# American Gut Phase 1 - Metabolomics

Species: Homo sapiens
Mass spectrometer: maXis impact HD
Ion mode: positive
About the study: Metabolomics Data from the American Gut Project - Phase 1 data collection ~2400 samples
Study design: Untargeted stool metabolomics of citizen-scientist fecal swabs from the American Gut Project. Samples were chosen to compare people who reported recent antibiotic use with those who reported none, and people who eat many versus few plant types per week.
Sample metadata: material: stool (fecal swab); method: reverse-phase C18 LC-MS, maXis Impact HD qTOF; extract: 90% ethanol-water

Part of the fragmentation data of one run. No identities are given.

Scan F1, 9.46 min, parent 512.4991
m/z: 140.9949 Int.: 0.215
m/z: 173.1138 Int.: 0.201
m/z: 200.1301 Int.: 0.221
m/z: 254.2538 Int.: 0.208
m/z: 365.0283 Int.: 0.242
m/z: 433.1862 Int.: 0.228
m/z: 465.3698 Int.: 0.302
m/z: 494.4948 Int.: 0.832
m/z: 509.5125 Int.: 0.282
m/z: 512.4944 Int.: 1.000

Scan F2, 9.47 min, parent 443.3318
m/z: 87.0405 Int.: 0.166
m/z: 88.0485 Int.: 0.141
m/z: 89.0588 Int.: 0.112
m/z: 309.1459 Int.: 0.234
m/z: 369.2382 Int.: 0.102
m/z: 371.3712 Int.: 0.107
m/z: 417.3708 Int.: 0.127
m/z: 424.4141 Int.: 0.112
m/z: 426.3353 Int.: 0.151
m/z: 443.3362 Int.: 1.000

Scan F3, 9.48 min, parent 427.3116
m/z: 117.0919 Int.: 0.315
m/z: 149.0820 Int.: 0.438
m/z: 165.0916 Int.: 1.000
m/z: 179.0688 Int.: 0.411
m/z: 203.1070 Int.: 0.302
m/z: 249.2089 Int.: 0.425
m/z: 331.2603 Int.: 0.370
m/z: 367.2295 Int.: 0.521
m/z: 381.1635 Int.: 0.452
m/z: 425.3848 Int.: 0.315

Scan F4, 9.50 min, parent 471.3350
m/z: 167.0628 Int.: 0.082
m/z: 188.1192 Int.: 0.085
m/z: 233.2251 Int.: 0.100
m/z: 296.2898 Int.: 0.076
m/z: 383.3803 Int.: 0.115
m/z: 416.3965 Int.: 0.082
m/z: 468.5510 Int.: 0.085
m/z: 469.3195 Int.: 0.091
m/z: 469.3697 Int.: 0.085
m/z: 471.3285 Int.: 1.000

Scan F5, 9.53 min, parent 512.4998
m/z: 81.0721 Int.: 0.281
m/z: 85.1021 Int.: 0.453
m/z: 178.9667 Int.: 0.259
m/z: 256.2619 Int.: 0.410
m/z: 327.1984 Int.: 0.302
m/z: 425.2033 Int.: 0.230
m/z: 492.4932 Int.: 0.230
m/z: 494.4995 Int.: 1.000
m/z: 510.4977 Int.: 0.230
m/z: 512.5070 Int.: 0.425

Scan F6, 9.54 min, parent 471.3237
m/z: 138.0966 Int.: 0.066
m/z: 143.0865 Int.: 0.062
m/z: 161.0845 Int.: 0.066
m/z: 163.1474 Int.: 0.062
m/z: 302.8343 Int.: 0.062
m/z: 330.9828 Int.: 0.062
m/z: 353.3468 Int.: 0.062
m/z: 458.0117 Int.: 0.062
m/z: 469.3504 Int.: 0.183
m/z: 471.3298 Int.: 1.000

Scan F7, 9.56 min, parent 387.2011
m/z: 89.0654 Int.: 0.048
m/z: 133.0878 Int.: 0.038
m/z: 299.1530 Int.: 0.040
m/z: 302.8336 Int.: 0.031
m/z: 338.3574 Int.: 0.045
m/z: 339.3388 Int.: 0.041
m/z: 341.1957 Int.: 0.061
m/z: 363.8097 Int.: 0.036
m/z: 385.2579 Int.: 0.275
m/z: 387.1960 Int.: 1.000

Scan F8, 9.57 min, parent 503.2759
m/z: 263.2015 Int.: 0.067
m/z: 277.1110 Int.: 0.060
m/z: 292.2992 Int.: 0.087
m/z: 335.0809 Int.: 0.067
m/z: 346.1906 Int.: 0.065
m/z: 375.3393 Int.: 0.082
m/z: 457.2765 Int.: 0.127
m/z: 458.2697 Int.: 0.111
m/z: 501.3644 Int.: 0.185
m/z: 503.2833 Int.: 1.000

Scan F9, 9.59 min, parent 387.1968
m/z: 161.1222 Int.: 0.033
m/z: 248.2442 Int.: 0.043
m/z: 283.2694 Int.: 0.068
m/z: 300.3180 Int.: 0.035
m/z: 339.3437 Int.: 0.077
m/z: 341.1968 Int.: 0.058
m/z: 342.1838 Int.: 0.038
m/z: 385.2495 Int.: 0.151
m/z: 385.2919 Int.: 0.099
m/z: 387.1991 Int.: 1.000

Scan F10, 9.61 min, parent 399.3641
m/z: 83.0816 Int.: 0.066
m/z: 109.0672 Int.: 0.187
m/z: 133.0895 Int.: 0.078
m/z: 233.0962 Int.: 0.053
m/z: 243.1004 Int.: 0.064
m/z: 271.1463 Int.: 0.064
m/z: 311.2924 Int.: 0.053
m/z: 315.1363 Int.: 0.062
m/z: 360.2414 Int.: 0.062
m/z: 399.3648 Int.: 1.000

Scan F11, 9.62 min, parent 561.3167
m/z: 281.2922 Int.: 0.151
m/z: 282.2783 Int.: 0.335
m/z: 310.3121 Int.: 0.373
m/z: 327.3406 Int.: 0.083
m/z: 423.2063 Int.: 0.068
m/z: 473.2708 Int.: 0.100
m/z: 515.3182 Int.: 0.076
m/z: 559.3865 Int.: 0.782
m/z: 559.5178 Int.: 0.180
m/z: 561.3246 Int.: 1.000

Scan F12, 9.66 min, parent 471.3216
m/z: 89.0632 Int.: 0.289
m/z: 150.0920 Int.: 0.374
m/z: 231.1442 Int.: 0.494
m/z: 240.2346 Int.: 0.277
m/z: 255.1691 Int.: 0.362
m/z: 336.7949 Int.: 0.277
m/z: 387.2380 Int.: 0.277
m/z: 425.2890 Int.: 0.301
m/z: 427.2791 Int.: 0.567
m/z: 468.3528 Int.: 1.000

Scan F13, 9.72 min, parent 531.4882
m/z: 87.0449 Int.: 0.073
m/z: 125.9650 Int.: 0.098
m/z: 145.0990 Int.: 0.076
m/z: 197.0767 Int.: 0.079
m/z: 282.2823 Int.: 0.122
m/z: 284.1320 Int.: 0.076
m/z: 284.2923 Int.: 0.073
m/z: 284.8164 Int.: 0.088
m/z: 529.3574 Int.: 0.091
m/z: 531.4893 Int.: 1.000

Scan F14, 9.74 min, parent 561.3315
m/z: 109.0366 Int.: 0.037
m/z: 124.0846 Int.: 0.057
m/z: 255.2306 Int.: 0.046
m/z: 282.2764 Int.: 0.098
m/z: 285.3564 Int.: 0.044
m/z: 291.2170 Int.: 0.053
m/z: 310.3110 Int.: 0.089
m/z: 559.3815 Int.: 0.611
m/z: 559.5145 Int.: 0.218
m/z: 561.3245 Int.: 1.000

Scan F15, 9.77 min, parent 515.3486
m/z: 84.0426 Int.: 0.129
m/z: 98.9849 Int.: 0.051
m/z: 117.0895 Int.: 0.060
m/z: 187.9430 Int.: 0.049
m/z: 199.1710 Int.: 0.047
m/z: 217.1562 Int.: 0.046
m/z: 256.2635 Int.: 0.064
m/z: 512.9999 Int.: 0.057
m/z: 513.5436 Int.: 0.056
m/z: 515.3546 Int.: 1.000

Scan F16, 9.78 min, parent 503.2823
m/z: 265.1789 Int.: 0.034
m/z: 328.1161 Int.: 0.037
m/z: 337.1660 Int.: 0.046
m/z: 339.0945 Int.: 0.051
m/z: 457.2741 Int.: 0.059
m/z: 459.2305 Int.: 0.037
m/z: 473.2511 Int.: 0.037
m/z: 498.1200 Int.: 0.049
m/z: 501.3459 Int.: 0.137
m/z: 503.2827 Int.: 1.000

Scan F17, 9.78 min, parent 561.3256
m/z: 124.0843 Int.: 0.158
m/z: 282.2776 Int.: 0.209
m/z: 310.3111 Int.: 0.135
m/z: 311.3032 Int.: 0.070
m/z: 469.3067 Int.: 0.076
m/z: 515.3208 Int.: 0.248
m/z: 559.3796 Int.: 1.000
m/z: 559.5167 Int.: 0.248
m/z: 559.5832 Int.: 0.078
m/z: 561.3237 Int.: 0.988

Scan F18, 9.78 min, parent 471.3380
m/z: 176.1502 Int.: 0.434
m/z: 199.1093 Int.: 0.491
m/z: 233.1847 Int.: 0.453
m/z: 249.2533 Int.: 0.415
m/z: 258.8869 Int.: 0.415
m/z: 262.0060 Int.: 0.679
m/z: 451.4882 Int.: 0.434
m/z: 453.3399 Int.: 0.528
m/z: 468.3585 Int.: 0.510
m/z: 469.3352 Int.: 1.000

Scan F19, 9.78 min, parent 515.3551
m/z: 98.9866 Int.: 0.165
m/z: 104.1079 Int.: 0.063
m/z: 117.0917 Int.: 0.056
m/z: 236.8975 Int.: 0.095
m/z: 243.3022 Int.: 0.070
m/z: 246.1304 Int.: 0.065
m/z: 469.3159 Int.: 0.135
m/z: 512.4852 Int.: 0.086
m/z: 513.3481 Int.: 0.126
m/z: 515.3577 Int.: 1.000

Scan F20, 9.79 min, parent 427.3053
m/z: 90.9748 Int.: 0.192
m/z: 100.1105 Int.: 0.091
m/z: 139.1509 Int.: 0.085
m/z: 181.0881 Int.: 0.082
m/z: 205.1180 Int.: 0.079
m/z: 259.0977 Int.: 0.072
m/z: 269.1091 Int.: 0.082
m/z: 285.1173 Int.: 0.072
m/z: 380.3054 Int.: 0.082
m/z: 427.3021 Int.: 1.000

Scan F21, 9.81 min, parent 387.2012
m/z: 107.0618 Int.: 0.040
m/z: 133.0876 Int.: 0.040
m/z: 198.1425 Int.: 0.042
m/z: 283.1579 Int.: 0.039
m/z: 327.0822 Int.: 0.035
m/z: 341.1638 Int.: 0.037
m/z: 385.1104 Int.: 0.040
m/z: 385.2555 Int.: 0.302
m/z: 385.3467 Int.: 0.069
m/z: 387.2017 Int.: 1.000

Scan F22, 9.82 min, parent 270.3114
m/z: 101.0740 Int.: 1.000
m/z: 139.0808 Int.: 0.846
m/z: 150.9255 Int.: 0.653
m/z: 156.0144 Int.: 0.769
m/z: 227.2532 Int.: 0.731
m/z: 233.0750 Int.: 0.769
m/z: 268.2355 Int.: 0.731

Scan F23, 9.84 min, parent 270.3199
m/z: 85.0992 Int.: 1.000
m/z: 211.1216 Int.: 0.621
m/z: 213.0333 Int.: 0.828

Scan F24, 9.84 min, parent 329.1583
m/z: 175.1202 Int.: 0.103
m/z: 180.9091 Int.: 0.062
m/z: 207.1332 Int.: 0.099
m/z: 209.1491 Int.: 0.086
m/z: 233.2351 Int.: 0.075
m/z: 255.2509 Int.: 0.082
m/z: 283.1500 Int.: 0.082
m/z: 326.0092 Int.: 0.082
m/z: 329.1544 Int.: 1.000

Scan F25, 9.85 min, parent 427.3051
m/z: 90.9758 Int.: 0.076
m/z: 97.1009 Int.: 0.050
m/z: 137.1389 Int.: 0.050
m/z: 190.9849 Int.: 0.062
m/z: 191.1808 Int.: 0.045
m/z: 371.1557 Int.: 0.056
m/z: 424.4470 Int.: 0.043
m/z: 425.3225 Int.: 0.056
m/z: 425.3579 Int.: 0.049
m/z: 427.3038 Int.: 1.000

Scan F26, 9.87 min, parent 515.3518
m/z: 125.1335 Int.: 0.045
m/z: 175.1535 Int.: 0.038
m/z: 195.1266 Int.: 0.038
m/z: 233.1688 Int.: 0.037
m/z: 267.1726 Int.: 0.041
m/z: 435.4580 Int.: 0.055
m/z: 469.3126 Int.: 0.047
m/z: 491.0067 Int.: 0.048
m/z: 512.4356 Int.: 0.038
m/z: 515.3565 Int.: 1.000

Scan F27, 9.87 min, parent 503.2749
m/z: 107.9674 Int.: 0.055
m/z: 133.9718 Int.: 0.046
m/z: 183.0524 Int.: 0.044
m/z: 240.2753 Int.: 0.061
m/z: 358.0097 Int.: 0.046
m/z: 401.2433 Int.: 0.047
m/z: 437.9909 Int.: 0.087
m/z: 457.2820 Int.: 0.192
m/z: 501.3607 Int.: 0.120
m/z: 503.2810 Int.: 1.000

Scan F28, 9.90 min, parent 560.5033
m/z: 172.1382 Int.: 0.101
m/z: 372.3328 Int.: 0.109
m/z: 394.9886 Int.: 0.109
m/z: 408.8969 Int.: 0.132
m/z: 458.2624 Int.: 0.113
m/z: 465.3889 Int.: 0.101
m/z: 470.3113 Int.: 0.105
m/z: 515.3250 Int.: 0.296
m/z: 516.3330 Int.: 0.125
m/z: 560.5051 Int.: 1.000

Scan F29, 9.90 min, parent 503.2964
m/z: 79.0527 Int.: 0.316
m/z: 80.9487 Int.: 0.274
m/z: 133.0897 Int.: 0.358
m/z: 166.0961 Int.: 0.400
m/z: 399.2385 Int.: 0.316
m/z: 437.2127 Int.: 0.358
m/z: 457.2746 Int.: 0.389
m/z: 460.3840 Int.: 0.284
m/z: 501.3286 Int.: 1.000
m/z: 501.3779 Int.: 0.558

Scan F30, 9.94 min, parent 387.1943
m/z: 82.9453 Int.: 0.126
m/z: 87.1043 Int.: 0.112
m/z: 193.1241 Int.: 0.103
m/z: 198.0550 Int.: 0.099
m/z: 283.1537 Int.: 0.076
m/z: 341.1918 Int.: 0.534
m/z: 342.2003 Int.: 0.179
m/z: 385.1944 Int.: 0.072
m/z: 385.2587 Int.: 1.000

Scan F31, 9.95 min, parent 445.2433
m/z: 107.9683 Int.: 0.046
m/z: 187.9783 Int.: 0.042
m/z: 327.9617 Int.: 0.046
m/z: 357.2012 Int.: 0.037
m/z: 399.2304 Int.: 0.079
m/z: 399.2652 Int.: 0.045
m/z: 443.1095 Int.: 0.042
m/z: 443.2958 Int.: 0.113
m/z: 443.3400 Int.: 0.413
m/z: 445.2403 Int.: 1.000

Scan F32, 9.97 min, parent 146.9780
m/z: 123.9629 Int.: 1.000
m/z: 133.9619 Int.: 0.053
m/z: 146.9796 Int.: 0.366

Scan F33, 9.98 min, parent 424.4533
m/z: 87.0445 Int.: 0.045
m/z: 171.1344 Int.: 0.040
m/z: 188.1107 Int.: 0.042
m/z: 200.1994 Int.: 0.085
m/z: 215.0622 Int.: 0.034
m/z: 223.1225 Int.: 0.062
m/z: 255.9815 Int.: 0.042
m/z: 391.2838 Int.: 0.040
m/z: 422.3819 Int.: 0.041
m/z: 424.4550 Int.: 1.000

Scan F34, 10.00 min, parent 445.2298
m/z: 137.0958 Int.: 0.090
m/z: 149.0970 Int.: 0.104
m/z: 226.7926 Int.: 0.122
m/z: 227.0247 Int.: 0.082
m/z: 297.1002 Int.: 0.079
m/z: 399.2307 Int.: 0.419
m/z: 404.0511 Int.: 0.104
m/z: 423.7425 Int.: 0.090
m/z: 443.3357 Int.: 1.000
m/z: 443.4149 Int.: 0.097

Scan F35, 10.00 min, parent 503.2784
m/z: 107.9726 Int.: 0.066
m/z: 121.0275 Int.: 0.037
m/z: 191.9029 Int.: 0.060
m/z: 457.2778 Int.: 0.161
m/z: 458.2832 Int.: 0.074
m/z: 459.2859 Int.: 0.042
m/z: 500.3687 Int.: 0.034
m/z: 501.3362 Int.: 0.187
m/z: 501.3759 Int.: 0.277
m/z: 503.2826 Int.: 1.000

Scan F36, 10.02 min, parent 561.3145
m/z: 124.0870 Int.: 0.040
m/z: 264.2716 Int.: 0.047
m/z: 282.2813 Int.: 0.047
m/z: 327.3561 Int.: 0.036
m/z: 471.3291 Int.: 0.035
m/z: 497.3205 Int.: 0.041
m/z: 546.5427 Int.: 0.063
m/z: 558.2361 Int.: 0.039
m/z: 559.3799 Int.: 1.000
m/z: 559.5181 Int.: 0.195

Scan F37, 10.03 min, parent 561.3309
m/z: 299.3130 Int.: 0.067
m/z: 310.3124 Int.: 0.115
m/z: 327.3387 Int.: 0.045
m/z: 412.2921 Int.: 0.040
m/z: 470.1882 Int.: 0.051
m/z: 515.3210 Int.: 0.134
m/z: 546.5269 Int.: 0.042
m/z: 559.3801 Int.: 0.905
m/z: 559.5123 Int.: 0.224
m/z: 561.3242 Int.: 1.000

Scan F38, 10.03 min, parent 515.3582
m/z: 84.0421 Int.: 0.040
m/z: 177.1108 Int.: 0.084
m/z: 209.9154 Int.: 0.046
m/z: 241.0561 Int.: 0.037
m/z: 252.0523 Int.: 0.042
m/z: 256.2703 Int.: 0.038
m/z: 469.3409 Int.: 0.040
m/z: 471.3370 Int.: 0.040
m/z: 513.3349 Int.: 0.089
m/z: 515.3535 Int.: 1.000

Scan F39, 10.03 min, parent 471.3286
m/z: 138.9161 Int.: 0.067
m/z: 303.1888 Int.: 0.046
m/z: 346.9677 Int.: 0.053
m/z: 357.2088 Int.: 0.047
m/z: 369.2273 Int.: 0.042
m/z: 379.2679 Int.: 0.047
m/z: 428.9848 Int.: 0.042
m/z: 468.4774 Int.: 0.051
m/z: 469.2210 Int.: 0.039
m/z: 471.3312 Int.: 1.000

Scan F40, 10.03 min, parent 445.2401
m/z: 90.9765 Int.: 0.035
m/z: 107.9662 Int.: 0.034
m/z: 309.1429 Int.: 0.065
m/z: 320.0711 Int.: 0.045
m/z: 341.1931 Int.: 0.034
m/z: 387.2007 Int.: 0.034
m/z: 399.2490 Int.: 0.062
m/z: 400.2367 Int.: 0.028
m/z: 443.3353 Int.: 0.583
m/z: 445.2402 Int.: 1.000

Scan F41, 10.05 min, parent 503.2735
m/z: 167.9234 Int.: 0.279
m/z: 353.2343 Int.: 0.337
m/z: 357.1874 Int.: 0.291
m/z: 399.2505 Int.: 0.384
m/z: 424.3144 Int.: 0.361
m/z: 437.1949 Int.: 0.617
m/z: 457.2825 Int.: 1.000
m/z: 500.4975 Int.: 0.326
m/z: 501.3398 Int.: 0.442
m/z: 501.3936 Int.: 0.488

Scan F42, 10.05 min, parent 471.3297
m/z: 133.0845 Int.: 0.054
m/z: 150.0689 Int.: 0.052
m/z: 258.2534 Int.: 0.056
m/z: 302.1119 Int.: 0.065
m/z: 414.9642 Int.: 0.048
m/z: 431.0184 Int.: 0.050
m/z: 455.0993 Int.: 0.047
m/z: 468.4232 Int.: 0.086
m/z: 469.2545 Int.: 0.048
m/z: 471.3325 Int.: 1.000

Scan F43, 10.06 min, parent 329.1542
m/z: 158.9678 Int.: 0.104
m/z: 159.9661 Int.: 0.049
m/z: 168.1452 Int.: 0.081
m/z: 185.0713 Int.: 0.064
m/z: 282.1967 Int.: 0.064
m/z: 327.0919 Int.: 0.084
m/z: 327.1428 Int.: 0.078
m/z: 327.2204 Int.: 0.072
m/z: 329.1588 Int.: 1.000

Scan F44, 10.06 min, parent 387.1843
m/z: 95.0805 Int.: 0.217
m/z: 119.0870 Int.: 0.295
m/z: 216.9165 Int.: 0.171
m/z: 305.3129 Int.: 0.217
m/z: 318.0089 Int.: 0.132
m/z: 341.1981 Int.: 0.612
m/z: 342.2038 Int.: 0.194
m/z: 385.2546 Int.: 1.000
m/z: 385.2972 Int.: 0.419

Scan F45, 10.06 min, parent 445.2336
m/z: 165.1126 Int.: 0.049
m/z: 234.1839 Int.: 0.043
m/z: 279.1783 Int.: 0.074
m/z: 284.2786 Int.: 0.062
m/z: 399.2321 Int.: 0.067
m/z: 400.2398 Int.: 0.051
m/z: 401.0083 Int.: 0.043
m/z: 443.2954 Int.: 0.242
m/z: 443.3277 Int.: 0.360
m/z: 445.2399 Int.: 1.000

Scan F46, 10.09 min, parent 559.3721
m/z: 145.0832 Int.: 0.508
m/z: 263.2013 Int.: 0.446
m/z: 353.2369 Int.: 0.477
m/z: 411.2719 Int.: 0.431
m/z: 422.0305 Int.: 0.431
m/z: 457.2786 Int.: 0.600
m/z: 515.3104 Int.: 0.708
m/z: 556.3839 Int.: 1.000
m/z: 557.3709 Int.: 0.723
m/z: 557.4962 Int.: 0.615

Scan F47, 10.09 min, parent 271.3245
m/z: 81.0666 Int.: 1.000
m/z: 85.0987 Int.: 0.621
m/z: 212.0446 Int.: 0.655
m/z: 212.1234 Int.: 0.587

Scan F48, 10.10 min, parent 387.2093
m/z: 181.0907 Int.: 0.080
m/z: 197.0817 Int.: 0.073
m/z: 283.1599 Int.: 0.113
m/z: 341.2000 Int.: 0.193
m/z: 367.3285 Int.: 0.073
m/z: 385.2550 Int.: 1.000

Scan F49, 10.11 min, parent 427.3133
m/z: 90.9803 Int.: 0.791
m/z: 107.9655 Int.: 0.651
m/z: 145.0263 Int.: 0.651
m/z: 259.0985 Int.: 0.628
m/z: 273.2337 Int.: 0.721
m/z: 370.1912 Int.: 0.628
m/z: 408.2863 Int.: 0.628
m/z: 409.3027 Int.: 0.605
m/z: 425.3026 Int.: 1.000
m/z: 425.3953 Int.: 0.721

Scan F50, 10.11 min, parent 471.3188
m/z: 220.1966 Int.: 0.921
m/z: 251.0455 Int.: 0.579
m/z: 305.1016 Int.: 0.710
m/z: 425.3000 Int.: 0.842
m/z: 429.2849 Int.: 0.974
m/z: 468.2494 Int.: 0.895
m/z: 468.2992 Int.: 0.658
m/z: 468.4974 Int.: 1.000
m/z: 469.3048 Int.: 0.605
m/z: 469.4321 Int.: 0.921

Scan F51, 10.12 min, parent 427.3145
m/z: 79.0522 Int.: 0.480
m/z: 90.9775 Int.: 0.420
m/z: 157.1031 Int.: 0.560
m/z: 170.9786 Int.: 0.600
m/z: 190.9022 Int.: 1.000
m/z: 191.9041 Int.: 0.720
m/z: 248.1844 Int.: 0.500
m/z: 347.0598 Int.: 0.420
m/z: 372.1709 Int.: 0.540
m/z: 375.1813 Int.: 0.520

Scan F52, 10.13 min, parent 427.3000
m/z: 90.9794 Int.: 0.068
m/z: 109.1041 Int.: 0.044
m/z: 123.1124 Int.: 0.052
m/z: 133.0861 Int.: 0.044
m/z: 187.1116 Int.: 0.055
m/z: 251.1252 Int.: 0.046
m/z: 285.2278 Int.: 0.046
m/z: 358.9933 Int.: 0.043
m/z: 376.0753 Int.: 0.038
m/z: 427.3036 Int.: 1.000

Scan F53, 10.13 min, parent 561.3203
m/z: 87.0451 Int.: 0.042
m/z: 282.2835 Int.: 0.041
m/z: 310.3106 Int.: 0.076
m/z: 331.1406 Int.: 0.043
m/z: 513.3398 Int.: 0.041
m/z: 515.3235 Int.: 0.074
m/z: 516.3259 Int.: 0.047
m/z: 559.3795 Int.: 0.821
m/z: 559.5151 Int.: 0.211
m/z: 561.3251 Int.: 1.000

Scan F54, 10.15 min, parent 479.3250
m/z: 87.0427 Int.: 0.123
m/z: 90.9744 Int.: 0.076
m/z: 98.9868 Int.: 0.259
m/z: 124.9409 Int.: 0.073
m/z: 267.1877 Int.: 0.084
m/z: 311.1334 Int.: 0.104
m/z: 311.1689 Int.: 0.084
m/z: 435.3514 Int.: 0.123
m/z: 463.2984 Int.: 0.065
m/z: 479.3207 Int.: 1.000

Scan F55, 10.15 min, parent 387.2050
m/z: 134.9919 Int.: 0.045
m/z: 145.1018 Int.: 0.045
m/z: 220.9785 Int.: 0.055
m/z: 221.0083 Int.: 0.055
m/z: 341.1913 Int.: 0.240
m/z: 342.1961 Int.: 0.061
m/z: 376.6725 Int.: 0.061
m/z: 385.1990 Int.: 0.041
m/z: 385.2583 Int.: 0.231
m/z: 387.1997 Int.: 1.000

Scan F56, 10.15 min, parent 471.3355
m/z: 91.0737 Int.: 0.031
m/z: 117.9575 Int.: 0.050
m/z: 233.8318 Int.: 0.045
m/z: 271.1900 Int.: 0.041
m/z: 305.0553 Int.: 0.028
m/z: 319.3102 Int.: 0.050
m/z: 353.2597 Int.: 0.034
m/z: 369.3177 Int.: 0.031
m/z: 424.7178 Int.: 0.045
m/z: 471.3296 Int.: 1.000

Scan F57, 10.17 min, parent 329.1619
m/z: 78.0084 Int.: 0.073
m/z: 241.9836 Int.: 0.086
m/z: 246.9962 Int.: 0.057
m/z: 259.0540 Int.: 0.060
m/z: 263.8971 Int.: 0.078
m/z: 290.0332 Int.: 0.070
m/z: 327.1825 Int.: 0.073
m/z: 327.2143 Int.: 0.067
m/z: 327.2503 Int.: 0.106
m/z: 329.1591 Int.: 1.000

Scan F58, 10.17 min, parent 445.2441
m/z: 107.9645 Int.: 0.053
m/z: 134.8673 Int.: 0.062
m/z: 261.0839 Int.: 0.056
m/z: 275.8767 Int.: 0.032
m/z: 399.2453 Int.: 0.054
m/z: 402.9716 Int.: 0.045
m/z: 443.3340 Int.: 0.280
m/z: 445.2427 Int.: 1.000

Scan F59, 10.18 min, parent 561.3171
m/z: 98.9837 Int.: 0.036
m/z: 159.1007 Int.: 0.037
m/z: 282.2753 Int.: 0.069
m/z: 310.3130 Int.: 0.041
m/z: 515.3220 Int.: 0.040
m/z: 521.7670 Int.: 0.040
m/z: 559.0042 Int.: 0.035
m/z: 559.3795 Int.: 0.636
m/z: 559.5233 Int.: 0.263
m/z: 561.3254 Int.: 1.000

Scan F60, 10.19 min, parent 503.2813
m/z: 217.0493 Int.: 0.039
m/z: 275.0815 Int.: 0.066
m/z: 380.4590 Int.: 0.054
m/z: 399.2392 Int.: 0.054
m/z: 415.2276 Int.: 0.059
m/z: 431.2831 Int.: 0.038
m/z: 457.2825 Int.: 0.109
m/z: 458.2834 Int.: 0.064
m/z: 501.2915 Int.: 0.042
m/z: 503.2852 Int.: 1.000
